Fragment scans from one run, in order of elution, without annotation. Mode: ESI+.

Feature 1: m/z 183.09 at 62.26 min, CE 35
164.97 / 100.0; 146.84 / 42.7; 128.94 / 7.9; 110.90 / 1.2

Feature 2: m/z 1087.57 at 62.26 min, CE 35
977.98 / 100.0; 976.02 / 47.2; 444.98 / 34.7; 776.27 / 33.2;
1027.61 / 32.8; 1072.26 / 25.3; 1070.39 / 22.2; 539.89 / 12.0

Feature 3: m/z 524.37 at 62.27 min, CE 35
506.43 / 100.0; 184.08 / 15.6; 492.39 / 1.7; 200.00 / 1.3

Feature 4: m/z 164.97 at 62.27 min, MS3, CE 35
146.92 / 100.0; 128.93 / 23.3; 110.81 / 4.1; 90.87 / 2.3;
69.01 / 1.1; 86.98 / 1.1

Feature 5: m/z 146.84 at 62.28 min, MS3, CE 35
68.93 / 100.0; 129.00 / 72.1; 110.98 / 22.3; 70.96 / 10.8

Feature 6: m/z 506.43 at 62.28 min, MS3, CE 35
447.38 / 100.0; 162.96 / 4.7; 412.13 / 4.6; 180.97 / 1.7;
476.15 / 1.3

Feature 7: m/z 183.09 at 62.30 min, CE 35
165.00 / 100.0; 146.84 / 46.7; 129.00 / 10.0; 110.98 / 2.2

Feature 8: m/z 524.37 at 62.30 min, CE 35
506.46 / 100.0; 184.12 / 16.1; 365.68 / 3.3; 507.45 / 2.8

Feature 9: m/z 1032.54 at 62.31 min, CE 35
673.56 / 100.0; 803.58 / 83.0; 946.10 / 74.8; 952.52 / 48.0;
1004.23 / 40.3

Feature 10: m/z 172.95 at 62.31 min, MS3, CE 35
155.07 / 100.0

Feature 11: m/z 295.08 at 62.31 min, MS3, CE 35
277.35 / 100.0; 276.74 / 15.6; 259.21 / 12.0; 276.12 / 9.8;
223.07 / 7.4; 217.06 / 5.3; 184.99 / 4.7; 171.20 / 4.5;
151.33 / 4.0; 133.19 / 3.6; 164.77 / 3.5; 225.49 / 2.9;
221.32 / 2.6; 231.14 / 2.0

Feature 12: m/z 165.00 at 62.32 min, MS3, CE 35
146.99 / 100.0; 128.99 / 20.7; 68.89 / 3.0; 91.19 / 1.5;
128.25 / 1.3

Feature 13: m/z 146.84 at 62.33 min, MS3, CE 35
68.93 / 100.0; 128.97 / 20.2; 83.08 / 7.4; 84.94 / 3.8

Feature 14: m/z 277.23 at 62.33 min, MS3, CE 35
259.32 / 100.0; 135.05 / 38.0; 149.12 / 34.2; 220.99 / 25.4;
175.19 / 25.1; 161.07 / 22.2; 209.36 / 17.2; 241.20 / 15.9;
163.31 / 14.7; 195.23 / 13.7; 217.14 / 12.9; 165.25 / 12.5;
179.08 / 12.2; 151.21 / 12.2

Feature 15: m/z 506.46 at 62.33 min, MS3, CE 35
447.43 / 100.0; 407.93 / 11.4; 266.94 / 8.9; 446.61 / 7.4;
311.33 / 4.6; 419.18 / 2.5; 163.04 / 1.4; 488.44 / 1.4;
166.12 / 1.1; 184.21 / 1.1; 341.29 / 1.0

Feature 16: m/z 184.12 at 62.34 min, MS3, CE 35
165.71 / 100.0; 85.96 / 97.4

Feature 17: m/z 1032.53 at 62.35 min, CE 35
690.35 / 100.0; 1013.75 / 75.0; 630.58 / 24.1; 578.99 / 18.2;
645.21 / 17.5; 1014.66 / 14.6; 778.08 / 8.4

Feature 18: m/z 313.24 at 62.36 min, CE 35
295.25 / 100.0; 277.21 / 11.3; 211.30 / 1.3

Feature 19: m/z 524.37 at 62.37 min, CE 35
506.51 / 100.0; 183.92 / 13.6; 502.01 / 3.5; 492.04 / 1.7;
362.04 / 1.7; 228.22 / 1.1

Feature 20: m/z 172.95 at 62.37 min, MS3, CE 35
155.01 / 100.0

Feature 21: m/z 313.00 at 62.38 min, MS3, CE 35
295.00 / 100.0; 261.47 / 41.7; 107.05 / 40.2

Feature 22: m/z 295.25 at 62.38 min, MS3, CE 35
277.27 / 100.0; 138.81 / 7.9; 165.04 / 5.8; 217.05 / 5.6;
259.31 / 5.1; 267.31 / 4.0; 231.36 / 4.0; 237.34 / 2.2;
98.75 / 2.1; 173.05 / 1.9; 221.36 / 1.9; 191.00 / 1.9;
179.26 / 1.7; 241.23 / 1.7

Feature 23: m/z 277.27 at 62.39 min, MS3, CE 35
259.22 / 100.0; 221.10 / 49.4; 161.00 / 39.6; 241.29 / 33.3;
135.20 / 27.3; 231.36 / 25.3; 203.34 / 22.6; 235.18 / 22.1;
150.92 / 19.9; 213.23 / 16.6; 147.08 / 16.0; 217.21 / 15.8;
163.18 / 15.1; 199.23 / 14.1

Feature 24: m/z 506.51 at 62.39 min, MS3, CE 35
447.40 / 100.0; 311.36 / 4.7; 162.91 / 3.7; 323.53 / 1.7;
180.96 / 1.7; 464.09 / 1.2; 324.72 / 1.1

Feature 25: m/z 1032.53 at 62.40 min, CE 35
1014.82 / 100.0; 910.84 / 56.0; 815.60 / 31.5

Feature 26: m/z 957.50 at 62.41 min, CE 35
920.01 / 100.0; 792.53 / 23.0; 443.31 / 12.1; 861.92 / 11.9;
741.22 / 6.7

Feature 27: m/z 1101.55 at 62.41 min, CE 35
1050.52 / 100.0; 951.07 / 76.9; 919.89 / 45.8; 1037.46 / 35.5;
951.94 / 22.2; 1034.99 / 21.4; 562.34 / 18.0; 970.05 / 17.1;
1057.38 / 16.8; 546.69 / 14.6

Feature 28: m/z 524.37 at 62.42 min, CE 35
506.45 / 100.0; 184.02 / 12.2; 437.37 / 2.7; 515.59 / 1.4;
447.29 / 1.2; 412.88 / 1.2

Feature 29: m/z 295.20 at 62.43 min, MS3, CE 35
277.27 / 100.0; 171.09 / 12.7; 109.46 / 12.5; 221.00 / 5.0;
153.28 / 4.9; 248.99 / 2.9

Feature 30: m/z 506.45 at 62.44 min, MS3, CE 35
447.38 / 100.0; 323.30 / 2.7; 311.29 / 2.5; 491.40 / 2.2;
408.31 / 1.5; 222.29 / 1.3; 174.02 / 1.3; 431.42 / 1.2;
266.51 / 1.1

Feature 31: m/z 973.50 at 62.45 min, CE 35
455.27 / 100.0; 882.15 / 27.3; 476.38 / 22.5; 664.32 / 21.6;
437.54 / 20.2; 595.24 / 15.6; 631.13 / 15.6; 355.46 / 13.2;
811.56 / 11.7; 973.69 / 10.1; 918.34 / 4.3; 964.96 / 3.9

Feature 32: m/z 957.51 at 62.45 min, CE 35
642.65 / 100.0; 912.35 / 83.0; 842.48 / 66.5; 296.03 / 27.3;
669.56 / 22.1; 433.53 / 18.0; 703.29 / 17.2; 366.71 / 13.1;
811.56 / 11.5

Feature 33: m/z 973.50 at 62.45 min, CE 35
456.67 / 100.0; 614.64 / 91.3; 437.16 / 78.1; 812.28 / 60.9;
649.48 / 51.0; 897.27 / 41.0; 842.20 / 34.7; 937.31 / 34.6;
344.56 / 31.8; 622.16 / 30.1; 811.28 / 26.6; 596.20 / 21.2;
867.72 / 19.2; 797.24 / 13.2

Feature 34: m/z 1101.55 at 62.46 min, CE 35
783.65 / 100.0; 1085.89 / 64.4

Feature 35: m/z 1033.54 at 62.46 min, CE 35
468.10 / 100.0; 280.18 / 56.8; 947.14 / 31.9

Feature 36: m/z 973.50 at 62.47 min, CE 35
613.46 / 100.0; 945.38 / 75.3; 948.12 / 51.5; 436.74 / 46.6;
631.23 / 45.3; 885.97 / 37.6; 473.48 / 26.8; 792.93 / 23.9;
940.58 / 13.1; 407.44 / 8.5; 595.47 / 8.4; 736.57 / 8.4;
437.55 / 8.0

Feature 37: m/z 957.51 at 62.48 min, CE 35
939.93 / 100.0; 681.74 / 54.6; 615.15 / 43.9; 484.96 / 37.8;
492.44 / 26.1; 776.51 / 25.4; 428.93 / 23.5; 552.28 / 20.5;
703.75 / 10.9

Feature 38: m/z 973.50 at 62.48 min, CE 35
924.31 / 100.0; 720.76 / 68.2; 859.50 / 58.4; 614.44 / 52.8;
631.50 / 46.0; 812.70 / 36.0; 637.86 / 30.7; 483.17 / 27.2;
920.35 / 25.3; 456.69 / 22.4; 882.08 / 21.2; 584.20 / 18.5;
437.37 / 17.8; 845.07 / 13.1

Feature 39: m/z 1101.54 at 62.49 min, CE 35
1064.69 / 100.0; 1015.75 / 31.9; 770.12 / 3.5

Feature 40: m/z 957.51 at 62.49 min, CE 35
863.93 / 100.0; 895.84 / 83.3; 364.15 / 39.9; 602.97 / 18.2;
944.68 / 15.1; 634.04 / 11.5

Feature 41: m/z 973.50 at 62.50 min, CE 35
613.56 / 100.0; 811.25 / 75.8; 895.67 / 73.8; 631.43 / 70.4;
926.43 / 69.3; 964.47 / 53.2; 630.70 / 47.4; 604.67 / 44.1;
455.40 / 31.5; 937.98 / 30.0; 419.53 / 24.4; 917.62 / 23.4;
727.34 / 23.0; 797.02 / 21.2

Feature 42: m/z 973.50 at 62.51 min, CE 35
614.34 / 100.0; 811.41 / 54.3; 613.10 / 43.5; 455.39 / 38.7;
957.23 / 29.8; 631.92 / 23.0; 629.31 / 22.8; 931.22 / 18.1;
911.48 / 11.8; 456.33 / 9.4; 585.79 / 8.6; 595.44 / 6.6;
569.56 / 6.0; 319.71 / 5.5

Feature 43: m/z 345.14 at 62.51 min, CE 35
182.86 / 100.0; 327.16 / 54.3; 326.35 / 41.3; 225.11 / 15.3;
248.12 / 13.0; 336.43 / 8.8; 314.38 / 8.8; 308.99 / 8.8;
281.28 / 8.5; 303.39 / 8.4; 129.00 / 8.3; 165.16 / 8.2;
287.38 / 7.6; 317.10 / 7.4

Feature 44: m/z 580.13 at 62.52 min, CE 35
418.13 / 100.0; 397.98 / 14.5; 254.02 / 3.2; 296.03 / 2.4;
279.96 / 1.5; 322.22 / 1.4; 380.11 / 1.4; 355.58 / 1.1;
291.76 / 1.0

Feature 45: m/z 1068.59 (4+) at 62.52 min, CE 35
1996.31 / 100.0; 1978.91 / 46.8; 1999.96 / 32.2; 1990.92 / 30.8;
1975.41 / 24.0; 1971.81 / 12.1; 1876.29 / 10.2; 1874.18 / 9.7;
1970.70 / 9.5; 1992.60 / 7.6; 1961.08 / 7.2; 1849.16 / 6.9;
1892.84 / 6.8; 1930.98 / 6.4

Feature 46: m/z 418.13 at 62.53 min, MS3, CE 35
253.99 / 100.0; 322.11 / 59.1; 291.96 / 37.2; 279.86 / 23.1;
235.85 / 15.6; 199.78 / 8.3; 303.97 / 5.5; 296.21 / 4.1;
268.07 / 2.1; 169.97 / 2.1; 187.81 / 1.4

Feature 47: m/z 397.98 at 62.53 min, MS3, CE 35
296.03 / 100.0; 338.11 / 72.1; 302.03 / 39.2; 234.01 / 34.7;
320.27 / 22.6; 254.00 / 20.9; 289.91 / 19.8; 380.20 / 18.9;
309.06 / 18.8; 199.96 / 18.0; 368.09 / 14.4; 259.93 / 14.1;
224.21 / 10.7; 350.12 / 9.6

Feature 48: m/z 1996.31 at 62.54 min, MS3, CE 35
1975.87 / 100.0; 1989.88 / 90.2; 1977.65 / 36.4; 1985.77 / 35.0;
1984.28 / 29.4; 1968.24 / 26.0; 1904.98 / 22.7; 1988.89 / 16.6;
1934.22 / 15.0; 1942.12 / 14.2; 1961.66 / 12.9; 1993.67 / 11.4;
1983.54 / 11.0; 1966.88 / 10.9

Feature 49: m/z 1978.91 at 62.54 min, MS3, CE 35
1960.61 / 100.0; 1846.39 / 29.4; 1873.47 / 26.0; 1977.16 / 20.1;
1957.35 / 17.6; 1901.81 / 10.0; 1872.60 / 9.2; 1927.90 / 9.1;
1929.27 / 8.3; 1851.18 / 8.3; 1938.96 / 8.0; 1971.87 / 8.0;
1878.37 / 7.7; 1967.52 / 7.1

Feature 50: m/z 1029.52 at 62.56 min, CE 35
941.60 / 100.0

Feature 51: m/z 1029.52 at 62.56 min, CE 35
932.78 / 100.0; 687.62 / 89.0; 1004.97 / 85.3; 387.87 / 50.2;
943.55 / 46.5; 983.96 / 38.9; 581.89 / 31.9; 1002.94 / 23.6;
883.04 / 17.0

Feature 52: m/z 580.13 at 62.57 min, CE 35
418.07 / 100.0; 398.10 / 18.4; 254.04 / 4.0; 296.12 / 3.1;
321.92 / 2.2; 380.10 / 1.7; 292.00 / 1.0

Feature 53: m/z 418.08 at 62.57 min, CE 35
254.07 / 100.0; 322.04 / 44.8; 291.99 / 35.9; 279.95 / 20.4;
235.88 / 19.4; 303.92 / 7.4; 199.85 / 5.4; 296.13 / 2.8;
187.69 / 2.0; 169.98 / 1.9; 268.08 / 1.2; 173.94 / 1.1;
277.05 / 1.1

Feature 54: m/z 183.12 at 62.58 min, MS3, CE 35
165.04 / 100.0; 147.06 / 59.9

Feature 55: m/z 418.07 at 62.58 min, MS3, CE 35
253.96 / 100.0; 322.04 / 51.5; 291.97 / 40.9; 279.88 / 22.2;
235.77 / 15.0; 303.94 / 6.4; 199.85 / 5.5; 296.13 / 2.8;
267.83 / 1.8; 170.08 / 1.8; 173.94 / 1.5; 309.36 / 1.2

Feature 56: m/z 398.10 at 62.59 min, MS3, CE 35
296.09 / 100.0; 233.98 / 72.1; 368.23 / 38.3; 380.14 / 37.2;
337.95 / 35.7; 253.91 / 32.4; 306.23 / 29.2; 302.00 / 28.9;
199.69 / 24.9; 332.31 / 21.8; 259.39 / 14.7; 265.65 / 14.0;
289.89 / 11.8; 280.06 / 10.7

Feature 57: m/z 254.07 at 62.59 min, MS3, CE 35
235.90 / 100.0; 253.91 / 18.3; 199.87 / 12.0; 217.98 / 5.2;
173.80 / 2.0; 134.81 / 1.2

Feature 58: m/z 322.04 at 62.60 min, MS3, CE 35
235.97 / 100.0; 173.88 / 63.7; 158.06 / 49.5; 253.90 / 47.8;
199.94 / 37.6; 230.71 / 22.2; 175.67 / 15.3; 261.99 / 14.0;
205.59 / 8.7

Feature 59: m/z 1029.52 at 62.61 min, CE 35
861.24 / 100.0; 554.43 / 71.8; 993.48 / 49.4; 729.65 / 25.5;
281.42 / 20.5

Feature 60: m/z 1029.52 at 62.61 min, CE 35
733.63 / 100.0; 731.68 / 60.6; 970.87 / 45.2; 509.42 / 34.5;
764.05 / 31.9; 548.48 / 28.2; 310.83 / 24.2; 896.25 / 14.2;
995.59 / 9.9

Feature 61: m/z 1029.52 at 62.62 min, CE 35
493.04 / 100.0; 466.67 / 94.8; 940.55 / 63.6; 726.91 / 48.4

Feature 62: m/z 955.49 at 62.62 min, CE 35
937.24 / 100.0; 726.66 / 91.7; 945.70 / 67.3; 841.66 / 48.5;
899.29 / 40.7; 694.36 / 30.9; 671.48 / 25.5; 582.14 / 24.3;
731.75 / 20.2; 676.13 / 20.1; 822.44 / 19.8; 864.26 / 18.4;
854.73 / 15.8

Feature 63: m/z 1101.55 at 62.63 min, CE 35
794.63 / 100.0; 977.50 / 88.2; 689.35 / 34.6

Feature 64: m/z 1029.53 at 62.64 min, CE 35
705.52 / 100.0; 893.33 / 83.3; 585.26 / 68.8; 896.31 / 39.5;
899.35 / 23.9; 421.27 / 16.9; 965.17 / 15.3; 574.51 / 15.3;
510.56 / 14.9

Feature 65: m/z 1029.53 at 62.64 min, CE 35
903.56 / 100.0; 584.95 / 89.5; 1012.79 / 80.3; 790.35 / 68.5;
781.42 / 26.6

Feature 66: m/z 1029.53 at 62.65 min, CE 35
948.96 / 100.0; 593.29 / 91.0; 914.88 / 72.7; 1016.37 / 47.9;
694.92 / 35.6; 961.27 / 25.6; 640.74 / 22.5; 737.58 / 22.5;
566.95 / 19.0; 869.89 / 19.0

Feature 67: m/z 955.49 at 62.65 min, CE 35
611.80 / 100.0; 564.59 / 90.6

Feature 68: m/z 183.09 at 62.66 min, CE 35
164.99 / 100.0; 146.83 / 54.8; 128.99 / 10.4; 68.81 / 1.1;
110.92 / 1.0

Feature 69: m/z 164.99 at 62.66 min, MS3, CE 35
147.05 / 100.0; 129.01 / 23.6; 146.44 / 22.0; 68.97 / 3.9;
144.18 / 2.9; 87.03 / 2.1; 145.02 / 1.7; 111.05 / 1.4;
122.99 / 1.1; 137.12 / 1.1

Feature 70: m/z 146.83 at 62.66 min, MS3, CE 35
110.61 / 100.0; 68.86 / 81.2; 103.22 / 47.0

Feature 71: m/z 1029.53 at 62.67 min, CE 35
834.55 / 100.0; 342.96 / 54.2; 663.45 / 32.6

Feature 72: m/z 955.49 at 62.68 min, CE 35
629.23 / 100.0

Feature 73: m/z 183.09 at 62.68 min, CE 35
164.91 / 100.0; 146.86 / 51.0; 129.01 / 10.0

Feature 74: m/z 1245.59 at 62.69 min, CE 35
930.37 / 100.0; 1068.71 / 57.0; 1216.82 / 44.9; 602.83 / 39.0;
790.82 / 15.3; 545.58 / 11.5

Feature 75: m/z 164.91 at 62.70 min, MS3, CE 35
146.93 / 100.0; 128.93 / 22.2; 108.89 / 2.7; 84.92 / 2.1

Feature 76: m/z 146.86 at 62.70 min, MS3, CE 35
68.95 / 100.0; 128.80 / 33.7; 60.89 / 16.9; 111.26 / 7.4;
85.02 / 3.5

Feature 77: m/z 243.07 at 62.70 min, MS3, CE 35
215.13 / 100.0; 149.09 / 16.5; 128.23 / 9.6; 187.11 / 9.1;
225.23 / 6.7; 158.83 / 4.2; 169.97 / 4.0; 196.99 / 3.4;
201.38 / 3.2; 133.03 / 1.7; 164.90 / 1.1

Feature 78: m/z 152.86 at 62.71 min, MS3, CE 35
58.14 / 100.0

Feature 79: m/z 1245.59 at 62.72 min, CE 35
1066.76 / 100.0; 1172.60 / 81.5; 1103.32 / 63.1; 1121.05 / 52.1;
1135.20 / 8.9; 611.97 / 5.6

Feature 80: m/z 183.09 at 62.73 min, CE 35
164.99 / 100.0; 146.83 / 48.4; 128.93 / 11.3; 110.93 / 1.2;
141.75 / 1.0

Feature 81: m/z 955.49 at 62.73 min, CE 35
807.11 / 100.0; 582.60 / 29.2; 938.65 / 28.6; 787.59 / 20.7;
941.14 / 16.4; 343.29 / 14.5; 712.36 / 14.0; 945.38 / 10.8;
596.55 / 10.6; 778.50 / 7.0

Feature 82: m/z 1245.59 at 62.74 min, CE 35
1203.02 / 100.0; 1070.67 / 90.5; 901.60 / 87.5; 932.60 / 81.2;
990.68 / 64.8; 1209.89 / 44.5

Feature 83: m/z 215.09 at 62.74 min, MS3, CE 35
197.12 / 100.0; 172.95 / 37.0; 168.91 / 18.5; 187.04 / 11.7;
147.17 / 6.8; 159.14 / 5.8; 214.94 / 4.7; 213.08 / 3.4;
128.93 / 3.1; 109.19 / 2.9; 92.96 / 2.4; 153.23 / 2.1

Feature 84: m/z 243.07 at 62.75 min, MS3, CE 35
215.15 / 100.0; 164.95 / 36.8; 187.11 / 21.0; 213.14 / 14.5;
225.27 / 12.9; 110.88 / 8.9; 197.22 / 8.8; 183.19 / 3.8;
148.87 / 2.6; 201.05 / 2.0

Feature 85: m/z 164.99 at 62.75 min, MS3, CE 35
146.86 / 100.0; 128.91 / 27.4

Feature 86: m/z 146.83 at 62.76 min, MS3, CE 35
68.86 / 100.0; 110.81 / 8.1; 102.82 / 6.0; 129.08 / 3.4

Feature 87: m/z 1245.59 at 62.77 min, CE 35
629.19 / 100.0

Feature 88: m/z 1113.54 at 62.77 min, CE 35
1070.22 / 100.0; 638.32 / 98.7; 500.12 / 65.1

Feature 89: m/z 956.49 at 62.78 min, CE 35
902.36 / 100.0; 927.63 / 68.4; 523.06 / 40.1; 367.09 / 39.3;
891.57 / 31.8; 573.10 / 14.1; 798.44 / 12.5; 682.95 / 12.0;
897.76 / 7.4

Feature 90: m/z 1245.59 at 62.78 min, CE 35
1179.06 / 100.0; 1097.75 / 41.0; 1200.04 / 10.5; 1214.79 / 8.9

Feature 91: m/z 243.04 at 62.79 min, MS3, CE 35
215.12 / 100.0; 164.95 / 19.5; 158.91 / 12.6; 225.13 / 12.3;
200.12 / 11.7; 173.13 / 10.0; 149.04 / 8.8; 127.05 / 4.6;
144.94 / 3.4; 187.31 / 2.4

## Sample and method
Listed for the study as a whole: food metagenome, blank sample
Mass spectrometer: LTQ-FT (Thermo Fisher Scientific)
Run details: organism: food metagenome; food: Pork hum
Dataset: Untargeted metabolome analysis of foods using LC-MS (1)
